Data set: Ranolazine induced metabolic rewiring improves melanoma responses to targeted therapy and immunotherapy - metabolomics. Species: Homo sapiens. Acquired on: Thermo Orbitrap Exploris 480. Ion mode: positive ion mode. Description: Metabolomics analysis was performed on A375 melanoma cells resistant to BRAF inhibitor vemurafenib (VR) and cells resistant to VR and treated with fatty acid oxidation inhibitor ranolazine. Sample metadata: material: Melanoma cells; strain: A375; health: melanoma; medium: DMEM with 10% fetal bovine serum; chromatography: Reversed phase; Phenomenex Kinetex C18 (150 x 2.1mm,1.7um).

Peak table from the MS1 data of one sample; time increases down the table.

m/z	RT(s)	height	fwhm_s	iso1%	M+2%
197.103	223	5.3e4	2	-	-
181.108	223	4.8e4	2	-	-
144.982	223	6.1e5	14	-	-
227.408	223	1.1e5	2	-	-
142.134	223	7.7e4	3	-	-
146.980	224	4.1e5	8	-	-
628.421	224	6.2e4	3	51	-
68.268	224	4.4e5	3	-	-
68.379	224	1.7e5	3	-	-
149.023	224	1.1e5	1	-	-
75.270	224	8.3e4	2	-	-
622.370	224	7.0e4	4	-	-
294.155	224	4.8e4	12	-	-
597.379	224	3.8e5	3	38	9
75.158	224	1.9e5	3	-	-
654.437	224	1.6e5	3	-	-
71.158	224	6.4e4	2	-	-
491.337	224	4.9e4	2	-	-
226.951	225	9.0e5	1	-	-
149.023	225	3.1e5	4	-	-
279.159	225	9.9e4	4	-	-
665.416	225	2.4e5	2	56	-
229.137	225	1.5e5	2	-	-
188.958	225	5.5e4	1	-	-
126.103	226	9.9e5	1	-	-
110.071	226	9.5e5	1	-	-
111.092	226	8.1e5	1	-	-
112.087	226	6.2e5	1	-	-
97.076	226	6.0e5	2	-	-
140.082	226	6.0e5	1	-	-
727.453	226	4.4e5	1	48	-
113.107	226	3.6e5	1	-	-
86.079	226	3.5e5	1	-	-
95.060	226	3.5e5	1	-	-
131.082	226	3.5e5	2	-	-
122.071	226	3.4e5	1	-	-
167.129	226	3.4e5	1	-	-
68.818	226	3.2e5	4	-	-
70.065	226	3.1e5	2	-	-
141.102	226	2.9e5	2	-	-
101.035	226	2.8e5	1	-	-
125.071	226	2.6e5	3	-	-
99.092	226	2.6e5	1	-	-
138.103	226	2.6e5	1	-	-
107.060	226	2.6e5	1	-	-
151.098	226	2.5e5	1	-	-
679.432	226	2.5e5	3	35	-
790.537	226	2.5e5	2	54	-
129.066	226	2.5e5	2	-	-
115.050	226	2.2e5	1	-	-
136.087	226	2.2e5	1	-	-
681.449	226	1.9e5	1	44	-
683.463	226	1.7e5	1	-	-
152.118	226	1.5e5	2	-	-
72.081	226	1.5e5	3	-	-
179.129	226	1.5e5	2	-	-
154.134	226	1.4e5	2	-	-
202.109	226	1.3e5	3	-	-
177.113	226	1.3e5	2	-	-
114.103	226	1.3e5	2	-	-
724.490	226	1.2e5	2	-	-
481.254	226	1.2e5	2	-	-
109.076	226	1.2e5	3	-	-
722.474	226	1.2e5	2	-	-
120.056	226	1.1e5	1	-	-
142.098	226	1.0e5	2	-	-
175.097	226	1.0e5	1	-	-
200.093	226	9.2e4	1	-	-
697.442	226	9.0e4	2	-	-
190.109	226	8.9e4	1	-	-
709.443	226	8.8e4	1	-	-
208.156	226	8.7e4	1	-	-
190.957	226	6.0e4	2	-	-
195.160	226	6.0e4	1	-	-
136.062	226	5.6e4	2	-	-
165.077	226	5.5e4	2	-	-
299.110	226	8.2e5	4	17	-
803.543	226	7.9e5	2	55	17
153.113	226	6.5e5	2	13	-
655.432	226	6.0e5	2	42	-
165.113	226	4.2e5	2	-	-
155.129	226	3.5e5	2	-	-
243.942	226	2.7e5	1	-	-
169.145	226	2.5e5	1	-	-
194.140	226	2.0e5	1	-	-
140.118	226	1.9e5	2	-	-
127.087	226	1.8e5	2	-	-
436.342	226	1.8e5	1	-	-
448.291	226	1.5e5	1	-	-
107.967	226	1.4e5	1	-	-
181.145	226	1.4e5	2	-	-
125.107	226	1.4e5	2	-	-
150.103	226	1.3e5	1	-	-
192.124	226	1.2e5	2	-	-
206.140	226	1.1e5	2	-	-
229.141	226	1.1e5	2	-	-
71.382	226	1.1e5	1	-	-
383.204	226	1.0e5	2	-	-
180.124	226	1.0e5	2	-	-
772.078	226	9.6e4	2	-	-
196.156	226	9.1e4	3	-	-
785.085	226	9.0e4	2	-	-
245.100	226	8.6e4	3	-	-
166.134	226	7.7e4	1	-	-
794.508	226	6.8e4	1	-	-
180.099	226	6.4e4	1	-	-
193.145	226	5.5e4	2	-	-
220.156	226	5.1e4	1	-	-
498.901	226	9.7e5	1	-	-
88.112	226	8.7e5	2	-	-
768.554	226	8.0e5	3	57	17
112.112	226	7.9e5	2	8	-
216.923	226	7.9e5	1	-	-
393.298	226	7.3e5	2	19	-
750.544	226	5.6e5	5	52	-
610.184	226	5.3e5	2	54	35
115.123	226	4.8e5	2	-	-
420.885	226	3.3e5	1	-	-
217.105	226	2.9e5	4	-	-
352.898	226	2.9e5	2	-	-
454.293	226	2.4e5	2	-	-
116.144	226	2.4e5	2	-	-
488.873	226	2.4e5	1	-	-
772.526	226	2.4e5	2	41	-
218.920	226	2.2e5	2	-	-
766.538	226	2.2e5	3	59	-
876.570	226	2.2e5	2	65	-
556.860	226	2.1e5	1	-	-
284.910	226	2.0e5	1	-	-
194.115	226	1.7e5	2	-	-
725.532	226	1.6e5	3	-	-
746.510	226	1.6e5	1	-	-
745.558	226	1.4e5	4	-	-
764.521	226	1.3e5	2	46	-
670.468	226	1.3e5	1	-	-
638.336	226	1.2e5	1	-	-
422.882	226	1.2e5	1	-	-
354.895	226	1.2e5	1	-	-
232.115	226	1.1e5	1	-	-
788.520	226	9.8e4	2	-	-
812.519	226	9.4e4	2	-	-
814.536	226	9.3e4	2	-	-
322.186	226	9.1e4	1	-	-
824.537	226	8.6e4	2	-	-
199.180	226	7.9e4	3	-	-
722.512	226	7.6e4	2	-	-
774.544	226	7.5e4	2	-	-
105.042	226	7.1e4	2	-	-
738.505	226	6.8e4	2	-	-
944.558	226	6.7e4	2	-	-
381.131	226	5.7e4	1	-	-
136.112	226	5.6e4	2	-	-
312.363	226	5.5e4	2	-	-
756.552	227	8.0e5	2	40	-
566.889	227	6.9e5	1	-	-
634.876	227	5.6e5	1	-	-
850.555	227	5.2e5	2	42	14
242.925	227	4.8e5	2	-	-
794.569	227	3.8e5	2	-	-
121.966	227	3.6e5	2	-	-
795.574	227	3.4e5	2	54	-
130.159	227	3.1e5	2	-	-
806.570	227	3.1e5	2	63	-
213.142	227	2.8e5	2	-	-
742.538	227	2.8e5	5	-	-
752.521	227	2.8e5	2	43	-
194.118	227	2.6e5	1	-	-
702.864	227	2.6e5	1	-	-
70.593	227	2.5e5	2	-	-
330.204	227	2.4e5	1	-	-
783.068	227	2.4e5	2	-	-
158.154	227	2.2e5	2	-	-
103.955	227	2.1e5	1	-	-
150.128	227	2.1e5	2	-	-
446.888	227	2.1e5	1	-	-
754.539	227	2.0e5	3	52	-
122.097	227	2.0e5	2	-	-
726.505	227	2.0e5	2	29	-
838.839	227	1.9e5	1	-	-
248.164	227	1.9e5	1	-	-
778.538	227	1.9e5	2	43	-
378.900	227	1.8e5	1	-	-
84.064	227	1.6e5	2	-	-
624.847	227	1.6e5	1	-	-
184.133	227	1.5e5	1	-	-
342.264	227	1.4e5	1	-	-
918.542	227	1.4e5	2	43	-
310.913	227	1.4e5	2	-	-
182.190	227	1.3e5	1	-	-
172.094	227	1.3e5	1	-	-
86.097	227	1.2e5	2	-	-
289.177	227	1.2e5	2	-	-
802.536	227	1.1e5	2	-	-
257.168	227	1.1e5	1	-	-
766.572	227	1.1e5	3	-	-
740.522	227	1.1e5	2	68	-
828.552	227	1.1e5	2	-	-
776.560	227	1.0e5	3	-	-
189.113	227	9.3e4	2	-	-
858.598	227	9.0e4	2	-	-
176.143	227	8.9e4	2	-	-
797.587	227	8.7e4	2	-	-
166.107	227	8.6e4	1	-	-
178.123	227	8.4e4	2	-	-
70.705	227	8.2e4	2	-	-
409.272	227	8.0e4	1	-	-
717.526	227	7.0e4	2	-	-
365.193	227	6.0e4	2	-	-
776.061	227	5.9e4	1	-	-
854.568	227	5.0e4	2	-	-
132.102	227	4.6e4	2	-	-
144.102	227	4.6e4	2	-	-
810.602	227	4.2e5	4	-	-
441.189	227	3.8e5	2	-	-
84.510	227	3.6e5	4	-	-
832.584	227	2.6e5	2	50	-
785.590	227	1.7e5	2	-	-
194.154	227	1.6e5	2	-	-
834.600	227	1.5e5	2	69	-
84.621	227	1.5e5	2	-	-
212.201	227	1.4e5	1	-	-
748.580	227	1.3e5	2	-	-
315.084	227	1.2e5	1	-	-
188.024	227	1.2e5	2	-	-
105.954	227	1.0e5	2	-	-
793.558	227	9.7e4	3	-	-
702.563	227	9.0e4	2	-	-
798.600	227	8.7e4	1	-	-
770.606	227	7.6e4	2	-	-
142.123	227	7.1e4	2	-	-
738.543	227	7.0e4	2	-	-
277.910	227	6.5e4	1	-	-
121.064	227	6.4e4	3	-	-
129.102	227	6.3e4	2	-	-
186.149	227	5.8e4	3	-	-
175.090	227	5.4e4	3	-	-
67.042	227	5.0e4	15	-	-
730.539	227	7.2e5	3	41	-
156.042	227	6.2e5	1	-	-
772.585	227	5.2e5	4	-	-
798.541	227	4.5e5	2	39	-
774.601	227	3.3e5	4	-	-
780.554	227	3.3e5	4	50	-
744.555	227	2.8e5	5	-	-
226.216	227	2.8e5	1	-	-
230.140	227	2.8e5	4	-	-
744.590	227	2.8e5	4	46	-
200.972	227	2.7e5	2	-	-
794.606	227	2.5e5	4	-	-
224.988	227	2.5e5	2	-	-
718.575	227	2.5e5	4	60	-
182.962	227	2.2e5	3	-	-
824.558	227	2.1e5	1	-	-
812.617	227	1.8e5	2	55	-
371.316	227	1.3e5	3	-	-
87.401	227	1.3e5	2	-	-
748.529	227	1.3e5	4	43	-
240.232	227	1.1e5	1	-	-
820.622	227	1.0e5	2	-	-
769.593	227	9.8e4	1	-	-
700.489	227	9.0e4	2	-	-
721.558	227	8.5e4	2	-	-
816.587	227	8.1e4	2	-	-
789.611	227	7.4e4	1	-	-
719.542	227	7.0e4	2	-	-
792.590	227	5.9e4	2	-	-
716.559	227	5.6e4	3	-	-
81.047	227	4.3e5	1	-	-
678.507	227	3.3e5	4	-	-
724.528	227	3.3e5	5	-	-
354.932	227	2.2e5	1	-	-
743.541	227	1.5e5	3	-	-
304.894	227	1.4e5	1	-	-
468.308	227	1.1e5	1	-	-
771.577	227	1.0e5	3	-	-
230.248	227	7.3e4	1	-	-
482.275	228	1.6e5	1	-	-
329.270	228	1.1e5	1	-	-
330.163	228	9.2e4	3	-	-
145.170	228	4.9e5	1	-	-
675.544	228	1.4e5	2	-	-
241.204	228	8.8e5	2	31	-
788.607	228	4.0e5	4	-	-
178.991	228	3.6e5	3	-	-
494.230	228	2.9e5	2	-	-
346.666	228	2.1e5	2	-	-
129.524	228	2.0e5	4	-	-
119.514	228	1.8e5	3	-	-
402.735	228	9.7e5	2	-	-
413.756	228	9.7e5	2	39	-
432.764	228	9.4e5	1	37	-
379.724	228	9.2e5	2	39	-
246.862	228	9.1e5	2	-	-
248.148	228	8.8e5	3	23	-
392.732	228	8.6e5	2	80	-
140.962	228	8.2e5	2	-	-
735.573	228	7.0e5	4	-	-
378.745	228	6.3e5	2	-	-
286.892	228	6.3e5	2	-	-
704.523	228	6.2e5	4	35	-
108.023	228	6.1e5	3	-	-
264.132	228	5.6e5	1	-	-
389.727	228	5.6e5	2	70	-
488.227	228	5.2e5	1	-	-
175.492	228	5.2e5	2	-	-
169.006	228	5.1e5	3	-	-
398.732	228	5.0e5	2	37	-
407.259	228	5.0e5	2	-	-
133.530	228	4.9e5	3	-	-
131.022	228	4.7e5	4	-	-
747.573	228	4.5e5	4	-	-
153.993	228	4.5e5	2	-	-
385.748	228	4.4e5	1	46	-
145.954	228	4.3e5	2	-	-
419.756	228	4.3e5	2	-	-
327.918	228	4.3e5	1	-	-
112.967	228	4.2e5	3	-	-
478.329	228	4.1e5	2	-	-
332.911	228	4.1e5	3	-	-
131.023	228	4.0e5	3	-	-
181.014	228	4.0e5	3	-	-
268.661	228	3.9e5	2	-	-
213.946	228	3.9e5	2	-	-
701.559	228	3.9e5	4	-	-
430.748	228	3.8e5	3	-	-
405.740	228	3.7e5	2	-	-
228.008	228	3.6e5	4	-	-
411.758	228	3.5e5	1	-	-
773.589	228	3.4e5	3	-	-
424.766	228	3.2e5	2	-	-
406.749	228	3.1e5	2	-	-
415.132	228	3.1e5	1	-	-
291.885	228	2.8e5	2	-	-
424.748	228	2.6e5	2	-	-
720.554	228	2.6e5	3	-	-
445.771	228	2.5e5	3	-	-
386.733	228	2.4e5	2	-	-
342.278	228	2.4e5	1	-	-
410.732	228	2.2e5	3	-	-
313.929	228	2.2e5	2	-	-
792.554	228	1.9e5	4	-	-
811.605	228	1.9e5	3	-	-
165.983	228	1.9e5	4	-	-
115.087	228	1.8e5	4	-	-
211.011	228	1.6e5	4	-	-
131.035	229	9.7e5	1	-	-
428.269	229	9.6e5	2	77	-
226.012	229	7.9e5	2	-	-
142.959	229	7.1e5	3	-	-
122.964	229	7.0e5	3	-	-
139.041	229	7.0e5	2	-	-
87.004	229	6.4e5	3	-	-
161.995	229	6.3e5	2	-	-
113.528	229	5.8e5	4	-	-
142.991	229	5.7e5	2	-	-
129.536	229	5.7e5	2	-	-
399.740	229	5.6e5	2	45	-
406.758	229	5.2e5	2	-	-
387.230	229	3.9e5	3	-	-
143.981	229	3.9e5	3	-	-
423.740	229	3.8e5	2	-	-
254.645	229	3.5e5	2	-	-
274.625	229	3.5e5	2	-	-
399.758	229	3.5e5	2	-	-
456.168	229	3.4e5	4	-	-
161.970	229	3.1e5	2	-	-
69.994	229	3.0e5	4	-	-
72.937	229	2.9e5	2	-	-
187.981	229	2.9e5	2	-	-
128.951	229	2.8e5	2	-	-
404.732	229	2.7e5	3	-	-
433.819	229	2.5e5	2	-	-
181.993	229	2.4e5	2	-	-
201.991	229	2.2e5	3	-	-
120.526	229	2.2e5	3	-	-
164.991	229	2.1e5	2	-	-
860.511	229	2.0e5	2	-	-
69.495	229	2.0e5	4	-	-
172.977	229	2.0e5	4	-	-
87.510	229	1.7e5	2	-	-
169.977	229	9.4e5	2	-	-
196.017	229	8.9e5	3	-	-
132.035	229	8.4e5	4	-	-
94.545	229	7.7e5	2	-	-
117.028	229	7.5e5	3	-	-
172.006	229	7.4e5	4	-	-
378.243	229	7.1e5	2	-	-
117.530	229	6.5e5	2	-	-
414.764	229	6.4e5	2	-	-
203.022	229	6.3e5	2	-	-
125.536	229	6.2e5	2	-	-
359.819	229	5.1e5	2	-	-
100.014	229	4.6e5	3	-	-
167.986	229	4.4e5	3	-	-
155.987	229	4.0e5	3	-	-
184.001	229	4.0e5	2	-	-
113.518	229	3.8e5	2	-	-
100.932	229	3.3e5	2	-	-
74.060	229	3.3e5	24	-	-
441.277	229	3.2e5	2	-	-
